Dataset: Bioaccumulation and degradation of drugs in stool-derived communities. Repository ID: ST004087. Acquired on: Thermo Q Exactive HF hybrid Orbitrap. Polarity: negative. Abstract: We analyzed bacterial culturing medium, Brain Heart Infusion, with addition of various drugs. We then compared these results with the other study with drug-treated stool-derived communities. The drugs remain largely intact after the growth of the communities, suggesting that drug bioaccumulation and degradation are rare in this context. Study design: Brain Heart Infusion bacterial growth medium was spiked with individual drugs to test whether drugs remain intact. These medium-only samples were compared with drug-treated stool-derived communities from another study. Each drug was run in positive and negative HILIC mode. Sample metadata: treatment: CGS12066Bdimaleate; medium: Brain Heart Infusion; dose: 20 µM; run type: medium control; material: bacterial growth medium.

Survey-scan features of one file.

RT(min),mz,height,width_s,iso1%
0.49,159.102,1.4e6,2,8
0.49,116.071,1.3e6,20,8
0.49,138.055,1.1e6,2,-
0.49,228.160,9.0e5,2,-
0.49,313.177,7.7e5,2,-
0.49,276.124,6.7e5,2,-
0.49,112.040,4.0e5,2,-
0.49,189.040,3.7e5,5,-
0.49,170.118,3.1e5,2,-
0.49,262.109,3.0e5,2,-
0.49,158.064,3.0e5,2,-
0.49,285.071,2.5e5,2,-
0.49,338.086,1.9e5,3,-
0.49,171.066,1.8e5,2,-
0.49,196.061,1.4e5,6,-
0.49,299.161,1.6e6,2,15
0.49,214.145,1.1e6,2,-
0.49,268.080,1.0e6,3,-
0.49,226.108,7.8e5,2,-
0.49,401.193,6.5e5,2,20
0.49,115.039,6.5e5,2,-
0.49,341.021,5.3e5,2,17
0.49,260.097,5.0e5,2,-
0.49,283.076,4.1e5,2,-
0.49,300.018,3.1e5,3,-
0.49,128.107,3.1e5,3,-
0.49,256.098,2.8e5,2,-
0.49,182.118,2.7e5,3,-
0.49,154.050,2.6e5,6,-
0.49,254.065,2.6e5,5,-
0.49,258.052,2.5e5,3,-
0.49,157.086,2.3e5,2,-
0.49,380.157,2.2e5,2,-
0.49,325.966,2.1e5,2,-
0.49,248.093,2.0e5,3,-
0.49,186.040,2.0e5,2,-
0.49,325.176,1.8e5,2,-
0.49,169.050,1.8e5,2,-
0.49,336.068,1.6e5,3,-
0.49,233.043,1.6e5,2,-
0.49,249.018,1.6e5,6,-
0.49,284.054,1.6e5,2,-
0.49,251.140,1.5e5,2,-
0.49,295.015,1.5e5,2,-
0.49,321.018,1.3e5,34,-
0.50,239.140,1.1e6,3,19
0.50,190.087,6.4e5,3,11
0.50,145.086,5.0e5,3,-
0.50,212.093,4.6e5,4,-
0.50,244.098,3.8e5,4,-
0.50,423.175,2.8e5,2,-
0.50,242.082,2.6e5,2,-
0.50,269.114,2.3e5,5,-
0.50,168.102,2.2e5,3,-
0.50,237.124,1.9e5,10,-
0.50,137.035,1.9e5,10,-
0.50,216.087,1.7e5,4,-
0.50,353.101,1.7e5,2,-
0.50,125.060,1.7e5,2,-
0.50,435.177,1.6e5,2,-
0.50,332.136,1.6e5,3,-
0.50,409.159,1.4e5,2,-
0.51,262.145,7.0e5,3,15
0.51,401.229,4.5e5,3,-
0.51,178.050,2.7e5,4,-
0.51,268.117,2.2e5,3,-
0.51,239.997,1.7e5,3,-
0.51,435.214,1.5e5,2,-
0.51,98.024,1.5e6,2,-
0.51,172.061,9.8e5,2,-
0.51,153.022,3.6e5,2,-
0.51,314.122,2.4e5,2,-
0.51,269.060,2.0e5,3,-
0.51,387.214,2.0e5,2,-
0.51,194.045,1.6e5,5,-
0.51,260.093,1.6e5,3,-
0.51,267.135,1.5e5,5,-
0.51,236.105,1.3e5,3,-
0.52,153.066,1.4e6,4,-
0.52,218.049,1.3e6,3,9
0.52,343.049,7.0e5,2,-
0.52,285.146,6.4e5,4,14
0.52,197.045,5.3e5,3,-
0.52,124.040,4.5e5,3,-
0.52,157.050,4.1e5,4,-
0.52,177.040,3.6e5,4,-
0.52,269.187,2.7e5,3,-
0.52,248.129,2.4e5,3,-
0.52,194.997,2.2e5,2,-
0.52,256.119,1.8e5,3,-
0.52,289.156,1.6e5,9,-
0.52,139.039,1.6e5,3,-
0.52,201.113,1.5e5,2,-
0.52,272.000,1.5e5,2,-
0.52,250.120,1.3e5,3,-
0.52,272.114,1.3e5,3,-
0.53,127.039,1.2e6,3,-
0.53,187.097,1.0e6,2,-
0.53,114.979,1.0e6,1,-
0.53,225.124,7.9e5,4,-
